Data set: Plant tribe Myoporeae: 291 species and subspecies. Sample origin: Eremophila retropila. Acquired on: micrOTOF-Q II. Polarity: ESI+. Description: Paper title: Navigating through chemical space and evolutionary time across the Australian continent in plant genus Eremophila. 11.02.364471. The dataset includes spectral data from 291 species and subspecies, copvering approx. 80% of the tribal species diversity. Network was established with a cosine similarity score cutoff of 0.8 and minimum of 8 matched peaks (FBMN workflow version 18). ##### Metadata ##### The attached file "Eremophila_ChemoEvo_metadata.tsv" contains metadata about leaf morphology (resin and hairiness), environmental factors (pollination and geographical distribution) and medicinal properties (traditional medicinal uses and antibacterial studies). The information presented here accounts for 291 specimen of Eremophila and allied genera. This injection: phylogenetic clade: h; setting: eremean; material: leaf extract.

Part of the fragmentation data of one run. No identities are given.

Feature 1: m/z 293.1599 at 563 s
above 50% of base peak: 161.096
15-50%: 121.064 173.095
4-15%: 133.104 135.077 147.082 159.078 162.098 176.112 187.111 215.143 239.146 257.150
below 4%: 105.069 145.069 175.076 175.116 215.107

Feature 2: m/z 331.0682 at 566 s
above 50% of base peak: 315.046 316.059
15-50%: 229.119 245.121 270.058 287.072 315.109
4-15%: 178.022 187.079 211.108 215.134 227.202 286.048 286.090 287.041 301.037 317.056 318.157

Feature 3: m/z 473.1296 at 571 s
above 50% of base peak: 163.039
4-15%: 109.026 131.045 135.037 149.063 164.042 181.048 307.090 311.085 325.090
below 4%: 81.032 85.024 89.041 123.043 165.044 293.074

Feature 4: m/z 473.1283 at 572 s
above 50% of base peak: 163.040
4-15%: 85.026 117.031 131.048 149.059 164.045 177.081 181.046 307.077 311.084 325.087

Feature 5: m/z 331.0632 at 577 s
above 50% of base peak: 298.050 316.057
15-50%: 213.118 270.048 299.048
4-15%: 95.045 109.103 197.131 209.102 211.115 212.115 213.961 217.043 217.119 255.175 286.036 315.048 317.067

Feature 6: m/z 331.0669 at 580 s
above 50% of base peak: 298.046 316.057
15-50%: 137.059 159.081 270.050 317.062
4-15%: 81.068 107.085 109.101 161.059 163.073 171.080 197.095 213.126 225.127 239.147 271.055 299.058

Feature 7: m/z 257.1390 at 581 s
above 50% of base peak: 159.078 171.079
15-50%: 147.079 172.082 173.100 185.097 197.093 210.108 211.108 239.142
4-15%: 121.062 161.092 187.102 196.096 198.100 209.094 224.117 227.146

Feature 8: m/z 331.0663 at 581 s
above 50% of base peak: 316.058
15-50%: 137.060 159.080 163.076 171.080 298.046 317.064
4-15%: 67.054 95.084 109.104 131.086 161.057 185.096 187.110 197.095 213.128 225.123 270.057

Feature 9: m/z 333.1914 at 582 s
above 50% of base peak: 137.059 159.081 163.074
15-50%: 81.070 109.102 160.084 161.061 171.080 177.091 197.096 225.133 316.055 317.059 331.078
4-15%: 121.063 147.079 211.110 213.125

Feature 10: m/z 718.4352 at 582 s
above 50% of base peak: 351.216 368.244
15-50%: 159.080 227.140 239.146 257.152 299.203 315.194 317.210 333.209 352.223 369.248
4-15%: 137.060 173.096 177.090 213.126 316.202 334.211

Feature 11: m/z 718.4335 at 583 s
above 50% of base peak: 351.217 368.241
15-50%: 227.145 239.144 257.153 299.202 315.194 317.214 333.206 352.222 369.248
4-15%: 97.065 137.059 159.081 173.097 240.145 279.163 316.200

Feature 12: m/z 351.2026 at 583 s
above 50% of base peak: 159.079
15-50%: 137.058 161.092 171.081 173.095 185.093 198.100 199.112 213.127 215.135 225.128
4-15%: 81.070 158.074 186.098 212.117 239.146 243.131 281.182

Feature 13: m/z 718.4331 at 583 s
above 50% of base peak: 351.218 368.243
15-50%: 159.082 227.142 239.142 257.148 299.198 315.197 317.211 352.221 369.245
4-15%: 173.098 213.127 240.149 300.201 316.202 333.204 334.209

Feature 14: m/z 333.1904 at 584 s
above 50% of base peak: 137.059 159.081
15-50%: 81.069 109.102 131.085 160.081 161.058 163.073 171.078 173.094 211.110 213.127 225.129
4-15%: 69.069 185.094 197.097 316.053 331.080

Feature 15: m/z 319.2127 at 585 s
above 50% of base peak: 161.097
15-50%: 121.064 173.098 175.113 215.142
4-15%: 69.069 107.085 109.102 133.065 147.089 148.083 159.082 162.097 171.079 185.094 199.116 212.115 213.126

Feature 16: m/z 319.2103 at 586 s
above 50% of base peak: 161.096
15-50%: 121.066 147.077 159.084 162.101 173.100 175.112 185.097 215.141
4-15%: 69.066 109.100 171.078 187.110 199.118 203.143 213.127 225.125 226.130

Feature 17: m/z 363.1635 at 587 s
above 50% of base peak: 229.089 248.106
15-50%: 201.088 211.072 230.091 231.097 247.093 311.169 313.143 329.171
4-15%: 161.056 177.092 183.080 205.079 209.101 217.084 218.091 255.101

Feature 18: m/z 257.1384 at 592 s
above 50% of base peak: 171.080
15-50%: 147.079 159.078 173.095 185.094 197.095 210.101 239.145
4-15%: 81.069 121.065 179.078 183.082 195.082 196.086 199.105 211.107 224.120 227.145

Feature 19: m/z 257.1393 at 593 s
above 50% of base peak: 171.081
15-50%: 81.069 147.080 159.081 173.094 197.093 211.109
4-15%: 93.069 121.066 161.094 172.088 183.079 185.097 199.104 210.102 224.119 227.147 239.141

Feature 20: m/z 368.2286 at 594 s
above 50% of base peak: 109.101 159.079 225.128 281.189
15-50%: 147.079 171.079 173.092 185.093 199.106 226.130 239.145 282.194 299.203
4-15%: 67.052 187.109 197.092 211.108 213.124

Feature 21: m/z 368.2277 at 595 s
above 50% of base peak: 109.101 159.079 225.128 281.190
15-50%: 171.078 173.096 185.094 211.112 213.124 239.142 282.194 299.198
4-15%: 81.069 121.107 199.108 201.125 241.157 243.140

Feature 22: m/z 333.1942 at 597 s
above 50% of base peak: 213.128
15-50%: 81.069 85.063 159.080 161.096 171.081 173.096 185.096 197.095 211.113 215.142 225.125 239.145
4-15%: 109.100 147.079 198.101 199.112 214.133

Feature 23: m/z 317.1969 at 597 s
above 50% of base peak: 109.101 159.081 161.096 173.097 213.127 225.129 281.190
15-50%: 69.069 81.070 171.080 175.113 185.100 197.096 199.112 211.110 214.129 239.142 299.199

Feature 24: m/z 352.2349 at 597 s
above 50% of base peak: 161.097 213.128
15-50%: 157.063 159.086 173.090 175.108 211.110 214.133 215.143 281.187
4-15%: 171.082 185.100 197.093 199.106 227.149 229.122 299.203 301.216

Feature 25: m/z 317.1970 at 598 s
above 50% of base peak: 213.127
15-50%: 81.070 109.101 159.079 161.094 171.081 173.096 185.094 197.097 199.111 211.112 225.128 269.188 281.192
4-15%: 147.078 175.113 214.131 215.139

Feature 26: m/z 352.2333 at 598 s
above 50% of base peak: 213.128
15-50%: 161.096 175.114 211.110 214.130 281.191
4-15%: 147.078 159.085 171.079 185.092 197.094 199.107 215.140 225.129 229.126 269.183 299.198 300.194

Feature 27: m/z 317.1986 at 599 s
above 50% of base peak: 213.127
15-50%: 109.101 147.082 157.067 159.082 161.096 171.080 173.097 185.096 197.097 199.110 211.114 214.132 215.142 225.126 239.142 269.191 281.188

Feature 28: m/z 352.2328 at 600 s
above 50% of base peak: 213.128
15-50%: 161.098 211.115 214.132 281.187
4-15%: 69.069 121.067 159.083 171.080 173.096 185.097 199.116 203.142 209.131 215.144 225.132 299.207 301.215

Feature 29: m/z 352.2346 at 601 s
above 50% of base peak: 213.126
15-50%: 161.096 211.115 281.188
4-15%: 145.067 173.095 175.116 185.096 195.119 197.105 197.132 209.133 214.128 215.139 223.147 225.124 237.172 299.204

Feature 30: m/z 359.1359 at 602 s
above 50% of base peak: 346.066
15-50%: 255.064 341.138
4-15%: 83.028 135.056 231.092 243.058 253.084 256.073 257.077 269.075 285.082 295.126 297.142 323.122 342.153 345.064 347.073

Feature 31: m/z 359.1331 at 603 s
above 50% of base peak: 255.070 341.139 346.070
15-50%: 71.050 227.078 271.094 323.124 328.057
4-15%: 83.011 239.091 244.061 254.092 256.065 269.068 295.122 303.048 331.037 347.131

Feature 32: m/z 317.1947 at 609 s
above 50% of base peak: 213.127
15-50%: 211.113 214.130
4-15%: 171.079 185.096 197.096 199.112 225.130 229.126 281.190
below 4%: 159.081 173.096 184.086 195.080 198.103 201.133 212.114 299.197

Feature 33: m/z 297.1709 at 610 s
above 50% of base peak: 213.127
15-50%: 93.067 97.030 105.070 135.080 159.083 171.076 185.095 197.096 211.109 215.106 225.131
4-15%: 173.094 198.100 199.110 207.118 223.111 237.123

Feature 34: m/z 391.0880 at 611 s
above 50% of base peak: 361.054 376.079
15-50%: 327.066 333.060 358.065 358.120 359.065 362.061 375.067 377.076
4-15%: 148.050 229.057 251.170 273.035 315.054 330.077 360.066 375.158

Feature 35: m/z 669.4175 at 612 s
above 50% of base peak: 269.191 287.200 299.200
15-50%: 159.079 213.127 281.189 288.208 297.185 298.189 300.205 317.211
4-15%: 109.101 173.094 225.126 270.189 282.194 315.197 318.218

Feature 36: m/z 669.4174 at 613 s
above 50% of base peak: 269.190 287.199 299.201 317.213
15-50%: 159.081 270.190 281.190 297.186 300.205 318.212
4-15%: 113.096 173.097 191.106 213.129 225.128 282.197 288.203 298.192

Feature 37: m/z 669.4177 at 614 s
above 50% of base peak: 269.189 287.200 299.200 317.210
15-50%: 281.190 288.207 297.185 300.202
4-15%: 113.094 159.080 173.095 177.094 213.129 225.130 270.191 282.192 298.190 318.217

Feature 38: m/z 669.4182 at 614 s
above 50% of base peak: 269.190 281.192 287.197 299.199 317.214
15-50%: 159.081 270.191 288.203 297.182 300.204
4-15%: 113.094 123.117 173.095 177.089 225.124 282.191 298.189 318.211

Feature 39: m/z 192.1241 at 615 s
above 50% of base peak: 91.054 119.050
4-15%: 65.037 72.044 100.076 109.062 120.051
below 4%: 92.058

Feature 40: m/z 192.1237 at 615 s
above 50% of base peak: 91.054 119.050
4-15%: 65.038 72.044 92.059 100.082 109.066 118.078 120.055
below 4%: 95.076

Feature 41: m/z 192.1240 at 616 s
above 50% of base peak: 119.050
15-50%: 91.054
4-15%: 65.038 72.045 100.077 120.055
below 4%: 67.053 77.051 92.058 109.068

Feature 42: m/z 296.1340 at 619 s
above 50% of base peak: 197.095 202.098
15-50%: 97.029 105.071 121.066 135.083 149.096 159.078 159.115 161.103 163.076 167.073 169.107 187.109 201.093 215.105 243.101 261.112

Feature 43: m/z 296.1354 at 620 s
above 50% of base peak: 202.098 215.105 243.099
15-50%: 97.028 121.068 123.082 135.083 159.082 161.094 163.077 167.069 169.102 185.098 187.110 197.096 201.089 203.103 261.111

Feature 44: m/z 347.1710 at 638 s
above 50% of base peak: 109.101
15-50%: 193.088
4-15%: 67.053 69.072 81.070 95.085 110.108 121.097 159.077 175.107 199.076 201.089 205.081 215.101 229.092 255.094 311.168 331.187

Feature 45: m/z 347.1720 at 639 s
above 50% of base peak: 109.101
4-15%: 67.054 81.070 107.083 110.103 121.102 175.076 193.088 203.072 217.088 229.081 245.081 281.155 283.168 301.175 311.169
below 4%: 213.092 231.102

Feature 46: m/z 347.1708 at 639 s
above 50% of base peak: 109.101
4-15%: 67.054 81.070 107.084 110.104 121.101 193.087 217.086 229.086 245.083 301.176
below 4%: 173.064 175.074 187.073 199.076 203.071 227.069 311.160

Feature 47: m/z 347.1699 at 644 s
above 50% of base peak: 109.101
4-15%: 67.055 81.070 107.087 110.105 121.101 175.075 193.085 203.071 245.081 311.163
below 4%: 93.070 173.061 217.088 229.088 231.100 281.155 301.177

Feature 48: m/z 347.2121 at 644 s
above 50% of base peak: 109.101
15-50%: 193.087
4-15%: 67.054 107.086 110.105 121.101 173.058 175.079 187.077 191.071 199.076 203.070 217.086 229.087 245.081 311.159
below 4%: 81.069 215.069

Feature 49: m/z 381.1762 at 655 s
above 50% of base peak: 109.101
4-15%: 67.054 81.069 151.077 153.073 165.098 177.052 207.058 213.161 241.173 243.137 261.193 273.146 273.182 287.158 291.196 301.188 317.126

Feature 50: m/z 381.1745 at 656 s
above 50% of base peak: 109.101
4-15%: 67.055 95.087 119.045 151.077 160.080 165.089 173.087 181.083 213.160 231.161 243.165 255.171 261.181 262.248 271.166 273.181 301.178

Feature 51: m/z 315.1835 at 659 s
above 50% of base peak: 161.096
15-50%: 271.199
4-15%: 95.085 121.063 121.107 131.083 147.113 159.081 162.098 173.090 175.111 187.115 229.129 241.159 253.199 254.057 282.049 300.068

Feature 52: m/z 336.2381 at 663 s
above 50% of base peak: 109.101 161.096
15-50%: 173.094 175.112 185.095 227.142
4-15%: 69.069 81.073 83.086 95.086 121.064 159.079 176.110 187.110 188.116 199.106 228.144 283.199

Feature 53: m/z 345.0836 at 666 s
above 50% of base peak: 312.064 330.072
15-50%: 107.087 109.103 284.073 313.073
4-15%: 136.022 145.063 175.077 199.078 203.100 215.756 229.109 281.178 285.073 301.177 329.163 331.066

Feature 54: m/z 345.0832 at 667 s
above 50% of base peak: 312.062 330.075
15-50%: 109.101 284.065 313.066 331.080
4-15%: 107.083 175.072 180.124 205.079 229.089 281.152 285.068 286.039 300.051 314.062 315.048 329.164

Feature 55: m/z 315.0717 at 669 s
above 50% of base peak: 159.081 173.095 213.129 225.128 281.189 300.066
15-50%: 67.052 71.880 95.081 109.099 147.139 171.078 185.094 199.100 211.110 215.140 227.132 261.144

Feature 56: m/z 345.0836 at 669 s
above 50% of base peak: 312.062 330.072
15-50%: 284.070 331.076
4-15%: 149.058 203.102 218.100 241.084 285.130 313.066 315.080
below 4%: 201.088 215.102 217.084 283.180 285.079 313.180 329.048

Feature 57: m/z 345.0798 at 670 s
above 50% of base peak: 312.062 330.076
15-50%: 284.070 313.060
4-15%: 95.088 109.098 177.058 217.082 267.111 271.096 285.069 287.120 301.068 311.183 315.041 329.154 331.084 332.130

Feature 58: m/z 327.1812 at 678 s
above 50% of base peak: 159.083
15-50%: 95.092 107.088 121.063 160.083 171.080 173.097 185.097 199.112 211.121 213.124 239.142 267.171
4-15%: 109.101 147.081 175.113 197.094 225.135

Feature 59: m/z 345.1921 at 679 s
above 50% of base peak: 159.081
15-50%: 81.070 109.100 171.080 185.095 239.138 267.173
4-15%: 95.088 107.083 147.081 160.084 161.094 173.095 199.113 201.128 213.123 214.128 225.125

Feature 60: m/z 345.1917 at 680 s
above 50% of base peak: 159.080
15-50%: 81.069 95.087 109.102 171.080 173.093 185.094 239.145 267.174
4-15%: 107.084 131.086 160.081 161.094 201.127 211.148 213.127 225.127 295.160
